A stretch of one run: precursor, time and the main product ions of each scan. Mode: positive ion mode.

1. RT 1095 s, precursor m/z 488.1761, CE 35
144.1261(10)
270.2642(13)
287.9998(52)
305.9863(100)
359.2109(3)
383.2563(2)
428.3970(2)
444.6609(4)
470.2959(12)

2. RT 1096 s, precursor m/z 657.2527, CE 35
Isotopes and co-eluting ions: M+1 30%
202.1693(6)
216.1564(5)
220.1559(3)
235.1815(3)
247.1593(9)
261.1095(47)
279.0221(5)
296.2053(22)
316.1495(8)
333.9839(5)
344.1331(8)
360.1824(21)
362.0742(100)
379.2129(3)
388.0173(6)
397.1768(9)
406.1115(10)
423.1179(7)
458.0417(10)
476.1432(20)
485.0280(7)
497.1365(5)
498.1814(3)
595.2612(4)
621.3212(4)
622.2084(6)
639.1550(65)
640.1911(30)

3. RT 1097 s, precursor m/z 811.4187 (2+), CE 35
308.1995(2)
666.1932(11)
666.9176(4)
680.3236(58)
681.4066(3)
722.4045(2)
723.0567(16)
727.8979(3)
736.8066(100)
737.5370(21)
788.5058(26)
793.6055(11)
794.5015(2)
801.9952(3)
995.5071(3)
1065.4552(3)
1066.4243(8)
1164.6136(10)
1165.5411(14)
1166.5789(7)
1221.5239(3)
1222.5652(8)
1223.6892(2)
1359.6687(2)

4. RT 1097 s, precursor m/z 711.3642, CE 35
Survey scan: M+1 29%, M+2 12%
222.1742(14)
293.2607(52)
513.4683(4)
531.2720(100)
547.4929(2)
693.3365(26)
694.4705(4)

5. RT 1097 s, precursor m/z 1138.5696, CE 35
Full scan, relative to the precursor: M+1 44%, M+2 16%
898.5161(4)
958.4187(100)
1078.3263(5)
1081.5984(7)

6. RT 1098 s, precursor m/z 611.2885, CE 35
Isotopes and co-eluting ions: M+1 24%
195.1551(12)
196.1165(9)
197.1327(5)
224.0754(3)
236.0995(4)
237.2480(4)
365.1800(5)
366.3387(10)
367.2502(9)
368.2377(5)
369.1691(6)
370.2014(8)
397.2367(38)
398.2673(54)
399.3416(88)
436.2056(3)
437.1909(7)
438.1771(11)
448.2104(12)
449.2310(54)
450.2351(100)
561.2849(2)
562.2535(2)
579.1984(46)
593.2670(19)
594.2615(3)

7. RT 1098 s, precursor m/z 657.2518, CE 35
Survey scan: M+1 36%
202.0667(5)
216.2242(5)
247.2064(7)
261.0822(51)
278.2991(4)
279.0630(5)
296.1696(20)
316.0750(9)
334.2074(6)
344.1550(9)
360.1754(16)
362.0587(100)
388.1520(8)
397.0894(11)
406.1749(6)
423.0642(5)
453.1364(4)
458.1442(14)
476.0377(20)
477.2272(3)
485.2202(9)
495.1555(6)
497.1871(9)
498.0206(4)
595.1887(4)
621.8705(7)
639.1343(66)
640.0382(36)

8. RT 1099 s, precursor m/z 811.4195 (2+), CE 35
308.2352(2)
439.1251(2)
456.3085(2)
665.9766(5)
666.6874(15)
672.0900(2)
680.2203(52)
680.9594(14)
722.9974(17)
728.1826(9)
736.7321(100)
737.4232(39)
788.5093(25)
793.2920(5)
794.0001(12)
802.1519(5)
994.5855(2)
995.4317(3)
1065.5457(4)
1066.5171(9)
1164.4540(11)
1165.5024(22)
1166.5348(6)
1221.5232(4)
1222.5471(10)
1223.5776(2)

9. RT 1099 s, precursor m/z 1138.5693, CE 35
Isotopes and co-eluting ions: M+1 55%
940.2980(2)
958.5355(100)
1081.5168(4)
1120.4861(4)

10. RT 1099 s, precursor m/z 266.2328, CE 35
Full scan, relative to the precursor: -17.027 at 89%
136.1684(2)
138.0762(4)
166.1433(11)
167.0008(5)
174.0060(10)
176.8519(4)
184.0083(2)
200.9831(4)
202.0705(55)
220.1077(7)
220.9884(2)
222.1956(11)
223.1632(4)
235.0466(4)
236.2680(6)
237.8975(100)
238.9686(7)
248.1149(18)
249.1526(14)
251.0297(3)
256.8881(27)
257.8717(13)

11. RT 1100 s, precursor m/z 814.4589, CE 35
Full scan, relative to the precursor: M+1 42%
472.4175(3)
557.2729(4)
574.3984(32)
605.1964(6)
616.4524(3)
634.3240(100)
717.2442(2)
718.7107(2)
723.9721(3)
738.7941(3)

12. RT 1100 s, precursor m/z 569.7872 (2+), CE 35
293.2641(3)
408.2052(4)
431.0773(7)
440.1658(4)
448.9980(3)
477.3002(40)
477.9394(3)
482.9019(5)
491.8227(5)
505.8891(11)
515.0888(6)
523.4289(3)
526.5889(4)
533.2519(2)
539.3500(6)
541.4232(100)
547.2646(3)
547.9308(3)
548.6572(3)
551.2209(5)
552.3005(6)
553.7962(6)
561.2878(16)

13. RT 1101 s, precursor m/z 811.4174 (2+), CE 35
308.2260(3)
439.2696(2)
666.3854(19)
680.2829(55)
681.0712(13)
722.8679(12)
723.5806(6)
728.1871(7)
736.7668(100)
737.4785(35)
788.4855(20)
793.6998(10)
794.4902(3)
802.5006(3)
995.4343(4)
1065.4216(3)
1066.4690(9)
1164.5588(9)
1165.5084(20)
1166.4399(7)
1221.5151(3)
1222.6250(8)
1223.5740(2)

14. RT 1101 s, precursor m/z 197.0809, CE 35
155.0272(100)

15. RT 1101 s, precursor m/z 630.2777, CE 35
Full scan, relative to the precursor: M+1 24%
182.1910(4)
203.1555(10)
221.2274(5)
229.0953(3)
247.1335(20)
283.1359(15)
303.0394(8)
304.1419(27)
330.2053(3)
348.1925(39)
366.0319(9)
384.1469(4)
387.2007(4)
405.0084(11)
410.3112(4)
431.1006(6)
440.2610(4)
449.0513(15)
466.1602(43)
472.2193(7)
484.1892(8)
524.1769(5)
550.0891(12)
568.0914(28)
576.1029(3)
586.1309(100)
594.1197(20)
612.1725(62)

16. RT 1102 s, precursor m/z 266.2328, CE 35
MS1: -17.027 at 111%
138.1579(5)
166.0057(13)
167.0760(6)
174.0306(8)
194.9657(2)
197.1233(3)
202.0359(49)
203.0626(6)
209.9140(5)
220.2074(3)
223.0597(4)
229.7505(5)
234.2660(3)
237.9958(100)
239.0248(8)
242.8018(5)
243.7207(5)
248.1591(13)
249.1952(3)
251.1979(3)
257.1512(8)
258.2688(14)

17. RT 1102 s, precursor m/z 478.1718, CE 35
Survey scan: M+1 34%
163.0359(6)
316.0861(100)
346.3387(16)
424.3563(3)
460.1808(4)

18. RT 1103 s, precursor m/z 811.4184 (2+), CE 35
439.1605(2)
666.2267(13)
666.9948(3)
671.3862(2)
680.2220(48)
680.9909(20)
723.0266(19)
727.7701(4)
728.4885(3)
736.7821(100)
737.4726(32)
788.5465(21)
793.7900(11)
801.9107(3)
995.6072(4)
1065.5941(4)
1066.5482(8)
1067.5061(2)
1164.5178(8)
1165.5261(19)
1166.5037(6)
1221.5378(4)
1222.5312(7)
1223.4885(3)

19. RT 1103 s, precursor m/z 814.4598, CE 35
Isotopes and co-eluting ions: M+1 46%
557.3683(3)
574.3166(31)
605.2217(8)
616.4651(3)
634.3163(100)
754.3287(2)

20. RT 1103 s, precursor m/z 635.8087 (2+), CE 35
192.6303(11)
221.2209(43)
377.6293(18)
397.0269(52)
414.7885(15)
415.3928(26)
423.1857(13)
472.0856(12)
473.1659(11)
474.1840(37)
482.8158(13)
488.9462(14)
506.1111(34)
507.0526(11)
545.2444(18)
559.8951(41)
571.8953(18)
575.4501(100)
585.5236(16)
603.3588(14)
604.2497(13)
617.3425(74)
618.4492(31)
623.3676(14)
671.6753(15)
721.4703(13)
789.6691(15)
858.8494(14)

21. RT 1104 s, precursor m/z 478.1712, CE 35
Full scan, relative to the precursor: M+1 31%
154.1567(3)
163.0582(8)
316.1249(100)
346.2774(8)
460.1409(4)

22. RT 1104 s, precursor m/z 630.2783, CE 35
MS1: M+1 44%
182.1423(3)
203.1348(9)
221.2498(7)
247.1538(23)
283.2183(15)
302.9582(7)
304.0599(27)
330.0369(3)
348.0606(47)
361.0576(2)
366.1734(7)
384.1878(6)
387.0692(3)
405.1210(11)
410.0652(3)
431.0801(8)
440.1188(3)
449.1784(10)
466.2315(40)
472.2758(13)
484.1977(6)
524.1144(5)
538.9685(2)
550.1417(14)
568.2744(21)
586.0997(100)
594.1456(24)
612.1086(55)

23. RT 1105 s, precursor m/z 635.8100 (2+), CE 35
221.0261(28)
224.2921(6)
256.2586(6)
310.0837(6)
397.3432(23)
415.2589(24)
423.2883(27)
435.3160(6)
437.3208(8)
473.0892(8)
474.1843(24)
506.2974(33)
548.6351(7)
559.7730(15)
574.3439(13)
575.4636(84)
591.3696(9)
617.3093(100)
618.3081(39)
669.4069(7)
703.0661(7)
771.1208(6)
776.5286(6)
802.2194(6)
835.0733(8)
859.3991(7)
879.4790(5)
977.1251(6)

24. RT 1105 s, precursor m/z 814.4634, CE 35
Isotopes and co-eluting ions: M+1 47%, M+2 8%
557.3337(2)
574.3080(25)
605.2831(7)
616.4325(3)
634.3113(100)
754.4885(3)

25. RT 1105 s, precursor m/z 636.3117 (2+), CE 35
195.3301(8)
221.1589(9)
255.2635(7)
424.2050(18)
474.2603(9)
483.4703(7)
506.3466(7)
507.1900(18)
537.1986(15)
546.2049(24)
547.1152(13)
569.8574(15)
576.4608(28)
582.1556(15)
586.6970(11)
591.8366(15)
597.4930(10)
598.1910(10)
600.2885(12)
604.4853(9)
617.3748(41)
618.4282(100)
717.8896(13)
825.9057(23)
849.4861(11)
860.1863(17)
879.5504(23)
880.7793(24)

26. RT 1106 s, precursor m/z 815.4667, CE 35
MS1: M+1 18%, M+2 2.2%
574.3891(7)
575.3724(20)
605.3599(3)
606.2990(5)
634.5588(28)
635.4006(100)
755.3970(3)

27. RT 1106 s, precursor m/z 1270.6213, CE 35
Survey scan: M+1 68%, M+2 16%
1072.5786(4)
1090.3718(100)

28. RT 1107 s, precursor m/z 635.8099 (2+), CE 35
221.1276(16)
363.3828(6)
394.1076(4)
397.3062(9)
415.2990(6)
416.3242(4)
423.1635(6)
436.4570(5)
437.2350(8)
438.0853(4)
465.1381(9)
473.3246(10)
474.3704(18)
482.2770(14)
487.1021(7)
487.8501(4)
506.1347(19)
575.4199(27)
581.5330(4)
586.8881(7)
600.0330(4)
603.4352(8)
617.3480(100)
618.3338(22)
623.7012(9)
712.6080(4)
743.7352(5)
879.5530(11)

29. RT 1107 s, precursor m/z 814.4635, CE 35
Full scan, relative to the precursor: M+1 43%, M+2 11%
557.3073(3)
574.3647(24)
605.2214(6)
616.3405(3)
634.3448(100)

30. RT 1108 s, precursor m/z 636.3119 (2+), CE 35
292.2486(11)
398.2907(10)
424.1494(15)
466.1168(12)
474.3580(21)
483.2899(12)
488.2444(19)
534.6495(10)
535.7832(11)
547.2516(11)
561.6588(12)
562.7797(11)
568.8460(11)
576.3279(16)
592.8720(12)
605.8461(29)
607.4289(12)
617.8640(100)
618.6029(34)
691.3555(25)
701.3473(10)
746.4333(14)
770.7755(21)
771.6859(21)
805.2245(10)
829.9082(14)
879.9205(30)
888.3172(13)

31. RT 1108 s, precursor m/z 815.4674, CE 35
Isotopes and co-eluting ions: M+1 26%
574.5090(6)
575.3998(19)
606.2660(7)
617.3206(3)
634.4299(18)
635.3922(100)
653.3443(3)
755.3848(2)

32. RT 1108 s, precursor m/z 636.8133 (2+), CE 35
395.4315(8)
396.4767(9)
397.3044(11)
398.4185(12)
425.0308(14)
425.8076(14)
438.2459(12)
464.5562(8)
483.0452(13)
488.2964(10)
507.3677(28)
561.2724(13)
576.1507(15)
582.6028(10)
592.1744(12)
593.2231(8)
604.6783(8)
611.1414(18)
618.3442(100)
619.4564(24)
678.7368(12)
686.7348(9)
694.3884(15)
771.2878(12)
772.1223(11)
830.5562(20)
831.4666(8)
962.5218(9)

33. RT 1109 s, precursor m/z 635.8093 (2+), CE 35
202.0821(3)
221.2008(11)
311.2695(3)
397.3141(11)
423.2128(6)
437.2444(14)
440.2797(5)
465.2382(12)
473.3029(3)
474.3171(4)
481.2431(5)
482.2762(29)
483.2640(5)
486.1405(3)
487.2117(10)
488.2292(3)
506.1771(9)
507.0864(3)
536.1835(5)
575.2899(5)
600.1147(8)
603.2590(4)
617.2979(100)
618.3016(19)
620.4172(3)
626.1827(9)
771.1822(5)
879.6119(8)

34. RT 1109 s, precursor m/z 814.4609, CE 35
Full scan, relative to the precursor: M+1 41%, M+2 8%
557.3386(4)
574.4536(27)
605.2531(9)
616.4750(2)
634.3311(100)

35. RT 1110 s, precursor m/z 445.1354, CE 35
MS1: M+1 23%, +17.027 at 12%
146.9655(9)
161.1228(14)
177.2064(8)
247.2511(18)
255.1836(12)
273.2511(100)
280.1884(6)
282.2084(13)
283.1964(16)
285.3048(8)
308.0919(6)
309.2069(10)
314.8382(9)
323.2771(5)
353.0567(15)
357.9709(12)
362.2255(8)
371.2414(9)
371.8674(6)
381.1754(5)
399.2454(8)
401.1882(7)
409.3919(7)
413.1861(6)
421.7477(9)
426.5235(15)
427.3895(42)
435.9145(18)

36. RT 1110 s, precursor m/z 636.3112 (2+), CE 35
339.9332(7)
395.2720(10)
413.2458(6)
425.3871(11)
438.2357(10)
443.9623(9)
465.3722(9)
466.2535(14)
471.4625(7)
482.3505(17)
483.4631(17)
507.2035(35)
537.4620(7)
545.7681(25)
555.2206(6)
561.3332(7)
583.8121(10)
618.1083(100)
618.9884(8)
620.7357(10)
705.1855(20)
712.6105(9)
737.9371(14)
767.4731(6)
802.1641(19)
829.7181(8)
844.4824(6)
893.6559(16)

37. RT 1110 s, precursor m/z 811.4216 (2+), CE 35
308.2010(2)
666.1639(12)
666.9946(6)
680.2263(53)
680.9123(14)
722.9169(17)
727.9688(5)
736.8165(100)
737.5700(23)
780.1042(3)
788.2814(15)
789.0067(7)
793.5682(8)
794.3276(4)
802.0504(5)
994.5115(4)
995.4258(2)
1065.4019(4)
1066.4712(10)
1164.4764(7)
1165.5400(15)
1166.4792(4)
1221.5940(3)
1222.4888(9)

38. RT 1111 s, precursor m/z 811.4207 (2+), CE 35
308.2632(3)
456.2524(2)
666.3281(17)
671.6479(2)
679.7350(13)
680.4827(50)
681.4957(3)
722.4742(3)
723.0802(12)
728.0942(8)
736.7388(100)
737.4640(29)
780.3076(2)
788.4775(24)
793.6400(9)
794.4766(2)
801.9178(3)
994.3541(2)
995.4476(4)
1065.4453(6)
1066.4584(5)
1067.3870(2)
1164.4795(11)
1165.5026(19)
1166.5344(5)
1221.4758(3)
1222.5062(9)
1223.4570(3)

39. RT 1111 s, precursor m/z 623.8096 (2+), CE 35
411.2198(5)
444.2640(2)
605.3248(100)
606.3517(78)

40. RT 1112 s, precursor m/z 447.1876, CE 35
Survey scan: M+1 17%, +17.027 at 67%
268.9756(4)
270.9370(5)
278.1817(4)
278.9405(3)
285.2989(10)
286.1632(4)
313.2530(3)
327.9735(5)
341.3884(3)
359.2052(6)
361.2336(3)
372.4544(4)
373.2286(5)
374.3446(4)
375.2498(3)
382.7173(3)
386.6548(3)
387.4049(4)
392.7899(5)
393.6857(7)
410.9152(5)
413.7034(8)
415.0209(8)
416.2438(12)
417.2169(8)
428.2627(36)
429.3228(100)
437.8987(7)

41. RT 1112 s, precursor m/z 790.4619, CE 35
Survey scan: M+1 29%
374.3265(3)
394.2562(2)
422.1454(2)
428.2787(3)
429.0302(4)
463.1228(5)
473.3930(3)
546.1802(3)
550.3015(2)
567.8079(8)
573.9012(4)
589.3080(3)
625.6068(5)
641.2128(2)
643.3090(3)
675.5031(4)
714.9670(3)
725.2241(3)
749.5322(6)
754.6188(9)
759.7382(5)
770.8713(2)
772.2166(100)
773.0095(8)

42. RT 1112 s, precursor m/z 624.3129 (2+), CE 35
606.3426(100)

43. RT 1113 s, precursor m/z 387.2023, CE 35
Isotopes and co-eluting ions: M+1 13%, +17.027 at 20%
189.1626(2)
207.1593(23)
225.2029(58)
267.1468(2)
333.2133(12)
351.2155(49)
369.0772(100)

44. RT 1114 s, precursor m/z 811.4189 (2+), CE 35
308.3066(3)
538.3091(3)
665.7473(4)
666.5067(14)
671.5911(3)
680.3089(63)
681.4008(4)
722.7889(17)
723.5794(3)
727.7316(3)
728.5395(4)
736.4220(24)
737.0750(100)
788.3658(19)
789.1267(7)
793.6455(10)
801.7836(2)
802.4296(2)
994.3448(3)
995.4526(3)
1065.4104(4)
1066.5127(7)
1164.5414(9)
1165.5361(17)
1166.5454(5)
1221.5525(4)
1222.4734(7)
1223.4719(3)

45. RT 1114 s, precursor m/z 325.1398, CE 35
191.0974(15)
268.2011(4)
269.2878(3)
307.1669(100)

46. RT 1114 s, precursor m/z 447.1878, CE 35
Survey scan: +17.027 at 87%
181.1345(12)
195.1436(20)
237.9181(6)
247.1806(5)
257.3105(6)
263.1342(14)
271.2887(26)
273.3305(6)
277.2621(6)
285.1791(11)
313.2466(17)
314.2915(8)
350.2102(9)
356.8506(16)
359.3027(26)
360.2976(10)
361.8549(23)
366.0414(14)
385.2141(12)
400.3303(9)
401.2885(4)
411.2598(32)
415.3248(9)
418.3240(14)
418.9791(10)
428.3176(43)
429.1537(100)
437.6819(42)

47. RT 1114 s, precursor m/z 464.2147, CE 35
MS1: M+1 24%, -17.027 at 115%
145.0822(13)
163.0228(19)
189.1129(2)
231.0882(10)
249.0010(7)
266.7274(3)
271.0761(10)
284.9366(95)
288.9935(7)
302.0816(3)
317.2203(6)
325.0132(100)
335.2725(7)
341.9916(3)
376.4110(4)
420.8009(3)
428.2528(7)
446.0898(52)
447.0267(4)

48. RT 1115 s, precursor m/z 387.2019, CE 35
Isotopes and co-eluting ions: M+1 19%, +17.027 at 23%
123.1572(12)
189.0005(3)
207.2188(23)
225.0941(63)
267.1643(4)
333.1768(14)
351.1682(52)
369.1563(100)

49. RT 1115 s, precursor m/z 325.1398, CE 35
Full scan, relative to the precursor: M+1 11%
191.1271(15)
269.2170(2)
307.1572(100)

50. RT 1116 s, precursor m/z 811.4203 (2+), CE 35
308.2815(2)
456.2169(3)
666.2602(17)
667.0245(5)
680.2515(47)
681.0026(14)
723.0120(17)
727.8829(3)
728.6779(2)
736.7512(100)
737.4823(28)
788.3418(16)
789.0921(9)
793.6195(12)
802.0820(4)
994.7930(3)
995.5544(3)
1065.5198(3)
1066.5907(7)
1164.5006(8)
1165.5593(19)
1166.5398(5)
1222.6716(8)
1223.6167(3)

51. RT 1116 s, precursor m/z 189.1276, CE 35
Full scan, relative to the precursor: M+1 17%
145.1173(13)
147.1338(35)
156.0848(4)
159.1548(16)
171.1615(100)
174.2022(3)

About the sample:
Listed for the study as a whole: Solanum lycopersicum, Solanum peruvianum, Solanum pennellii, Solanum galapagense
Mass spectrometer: LTQ-FT (Thermo Fisher Scientific)
Sample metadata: cultivar: LA3858; tissue: fruit; organism: Solanum peruvianum
Data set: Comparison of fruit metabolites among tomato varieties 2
